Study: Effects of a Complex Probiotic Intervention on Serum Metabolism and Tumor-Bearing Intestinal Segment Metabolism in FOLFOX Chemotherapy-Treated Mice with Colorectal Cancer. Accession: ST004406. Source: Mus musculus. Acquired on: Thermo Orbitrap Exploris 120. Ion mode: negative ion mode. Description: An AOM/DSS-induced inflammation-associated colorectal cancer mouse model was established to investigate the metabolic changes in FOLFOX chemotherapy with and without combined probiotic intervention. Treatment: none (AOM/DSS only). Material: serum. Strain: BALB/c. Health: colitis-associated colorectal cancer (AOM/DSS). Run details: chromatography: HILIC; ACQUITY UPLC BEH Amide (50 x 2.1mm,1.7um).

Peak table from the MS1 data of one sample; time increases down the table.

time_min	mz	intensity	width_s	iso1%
2.10	197.807	6.9e5	7	-
2.10	377.196	5.5e5	3	-
2.10	330.202	5.5e5	3	-
2.10	195.810	5.4e5	7	-
2.10	199.804	4.5e5	5	-
2.10	89.014	4.0e5	5	-
2.10	877.541	2.1e5	3	-
2.10	648.351	1.8e5	2	-
2.10	187.024	1.4e5	7	-
2.10	683.099	1.3e5	22	-
2.10	626.344	7.5e4	5	-
2.10	475.212	7.5e4	3	-
2.10	201.801	6.6e4	3	-
2.10	205.962	5.0e4	5	-
2.11	417.117	4.5e5	3	-
2.11	247.013	4.3e5	10	-
2.11	618.339	2.7e5	3	38
2.11	257.818	1.1e5	8	-
2.11	187.063	1.1e5	6	-
2.11	263.058	8.8e4	6	-
2.11	223.008	8.6e4	3	-
2.11	584.382	5.8e4	3	-
2.12	285.206	3.6e5	4	-
2.12	295.129	3.3e5	3	-
2.12	467.300	1.9e5	3	-
2.12	540.272	1.5e5	2	-
2.12	273.170	1.3e5	6	-
2.12	311.221	6.0e4	4	-
2.12	120.020	4.9e4	6	-
2.12	249.987	4.1e4	8	-
2.12	171.138	4.1e4	6	-
2.13	249.078	9.3e5	4	8
2.13	628.381	6.5e5	3	37
2.13	368.059	3.4e5	2	-
2.13	346.077	3.4e5	3	-
2.13	248.081	2.1e5	5	-
2.13	395.095	1.4e5	2	-
2.13	142.050	1.3e5	7	-
2.13	186.087	1.2e5	6	-
2.13	256.093	8.3e4	3	-
2.13	102.056	7.3e4	10	-
2.13	635.282	6.0e4	8	-
2.13	171.056	5.6e4	9	-
2.13	90.009	4.9e4	9	-
2.13	86.024	4.7e4	7	-
2.13	255.046	4.3e4	23	-
2.14	141.016	1.5e6	6	5
2.14	151.061	4.5e5	5	-
2.14	601.346	3.5e5	3	-
2.14	222.076	3.3e5	4	-
2.14	574.326	2.8e5	3	-
2.14	281.175	1.3e5	6	-
2.14	576.325	9.0e4	4	-
2.14	89.047	6.4e4	6	-
2.14	85.029	6.1e4	9	-
2.14	231.035	5.0e4	5	-
2.14	110.024	4.7e4	10	-
2.14	223.028	4.6e4	8	-
2.14	171.014	4.3e4	6	-
2.14	143.107	4.2e4	9	-
2.14	113.035	3.6e4	8	-
2.14	886.605	2.6e4	6	-
2.16	111.020	4.5e5	4	-
2.16	156.990	4.2e5	9	-
2.16	816.573	2.6e5	8	55
2.16	216.980	2.0e5	3	-
2.16	269.054	1.8e5	4	-
2.16	619.456	1.6e5	6	36
2.16	516.271	1.4e5	3	-
2.16	131.071	1.4e5	5	-
2.16	205.159	7.6e4	8	-
2.16	842.586	6.8e4	5	53
2.16	233.077	5.5e4	3	-
2.16	762.582	5.4e4	7	-
2.16	167.835	5.3e4	8	-
2.17	155.009	6.7e5	4	-
2.17	296.072	3.5e5	4	-
2.17	239.986	3.4e5	3	-
2.17	840.573	1.4e5	5	44
2.17	594.339	1.3e5	7	-
2.17	845.607	8.3e4	6	-
2.17	245.894	7.5e4	13	-
2.17	868.604	7.0e4	9	64
2.17	146.024	6.3e4	9	-
2.17	220.178	6.1e4	40	-
2.17	83.025	6.0e4	6	-
2.17	325.183	2.9e4	14	-
2.17	306.251	2.6e4	21	-
2.18	407.279	9.8e5	4	25
2.18	283.190	7.9e5	6	17
2.18	215.053	5.8e5	3	-
2.18	185.042	5.1e5	3	-
2.18	216.076	2.5e5	4	-
2.18	231.027	2.5e5	3	-
2.18	600.350	2.0e5	4	-
2.18	261.028	1.5e5	3	-
2.18	245.083	1.5e5	4	-
2.18	546.295	1.4e5	3	-
2.18	445.076	1.4e5	4	-
2.18	204.067	1.2e5	3	-
